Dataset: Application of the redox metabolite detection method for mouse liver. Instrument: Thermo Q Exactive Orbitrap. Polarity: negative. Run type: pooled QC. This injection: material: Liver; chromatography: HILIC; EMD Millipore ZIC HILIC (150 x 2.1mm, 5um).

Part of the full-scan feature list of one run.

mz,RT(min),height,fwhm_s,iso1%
119.050,0.11,2.0e4,21,-
212.075,0.13,2.5e4,14,-
207.103,0.13,2.2e4,14,-
201.077,0.13,1.7e4,14,-
250.948,0.21,1.7e4,15,-
116.035,0.21,1.7e4,6,-
130.095,0.21,1.6e4,12,-
139.015,0.21,1.6e4,9,-
152.043,0.21,1.6e4,15,-
134.047,0.23,3.3e4,8,-
160.062,0.23,2.4e4,63,-
167.108,0.23,2.0e4,20,-
181.087,0.23,1.7e4,9,-
179.071,0.23,1.6e4,8,-
123.009,0.26,2.7e4,29,-
221.118,0.26,2.5e4,6,-
130.087,0.26,2.1e4,17,-
221.155,0.28,2.0e4,18,-
149.010,0.28,1.8e4,29,-
134.895,0.28,1.7e4,6,-
260.880,0.28,1.6e4,6,-
163.004,0.31,2.1e4,8,-
118.993,0.31,1.8e4,24,-
130.993,0.33,1.7e4,14,-
126.092,0.36,2.1e4,33,-
211.145,0.36,2.0e4,27,-
153.031,0.36,1.9e4,20,-
194.869,0.36,1.7e4,11,-
178.977,0.36,1.6e4,8,-
280.207,0.38,1.8e4,6,-
138.910,0.38,1.9e4,6,-
134.047,0.41,3.4e4,11,-
92.025,0.41,1.9e4,12,-
94.030,0.41,1.9e4,33,-
194.940,0.41,1.6e4,14,-
96.977,0.43,7.9e4,5,-
186.115,0.43,1.9e4,17,-
214.189,0.43,1.6e4,21,-
223.076,0.46,2.1e4,9,-
140.035,0.46,1.7e4,9,-
192.103,0.48,2.4e4,69,-
194.869,0.48,2.2e4,11,-
186.158,0.48,1.9e4,8,-
117.019,0.51,1.4e5,29,-
96.977,0.51,8.4e4,8,-
130.087,0.53,2.3e4,9,-
139.040,0.53,1.8e4,15,-
153.992,0.53,1.7e4,17,-
86.025,0.53,1.7e4,14,-
119.050,0.56,2.0e4,15,-
144.992,0.56,1.6e4,9,-
166.957,0.58,1.9e4,20,-
130.051,0.58,1.9e4,23,-
231.006,0.58,1.8e4,8,-
139.015,0.58,1.7e4,15,-
94.038,0.58,1.6e4,6,-
134.047,0.61,3.7e4,9,-
125.900,0.61,2.4e4,18,-
197.097,0.61,1.9e4,11,-
146.966,0.61,1.8e4,15,-
201.077,0.61,1.7e4,8,-
126.020,0.61,1.7e4,26,-
108.045,0.61,1.6e4,17,-
95.986,0.61,1.6e4,6,-
162.093,0.63,2.8e4,69,-
169.135,0.63,2.1e4,18,-
113.097,0.63,1.9e4,21,-
206.163,0.63,1.8e4,12,-
179.071,0.63,1.7e4,8,-
236.078,0.63,1.6e4,17,-
72.970,0.66,2.1e4,71,-
80.012,0.66,1.7e4,17,-
116.072,0.68,2.3e4,21,-
140.035,0.68,2.0e4,60,-
253.145,0.68,2.0e4,51,-
194.940,0.68,1.7e4,12,-
400.868,0.71,2.0e4,20,-
156.952,0.71,1.9e4,27,-
96.977,0.76,9.2e4,29,-
134.047,0.76,3.1e4,11,-
167.108,0.76,2.6e4,21,-
179.056,0.76,2.4e4,33,-
464.991,0.76,2.1e4,7,-
162.020,0.76,1.8e4,17,-
153.031,0.76,1.7e4,6,-
360.888,0.78,3.3e4,12,-
167.058,0.79,1.8e4,12,-
118.993,0.79,1.6e4,8,-
222.915,0.81,3.0e4,16,-
220.887,0.81,1.7e4,24,-
259.921,0.81,1.6e4,8,-
181.026,0.81,1.6e4,18,-
207.103,0.84,2.2e4,35,-
197.082,0.84,1.9e4,12,-
113.036,0.84,1.6e4,27,-
220.936,0.86,4.0e4,6,-
334.896,0.86,3.7e4,8,-
221.155,0.86,1.8e4,12,-
299.044,0.86,1.6e4,15,-
93.019,0.89,3.2e4,33,-
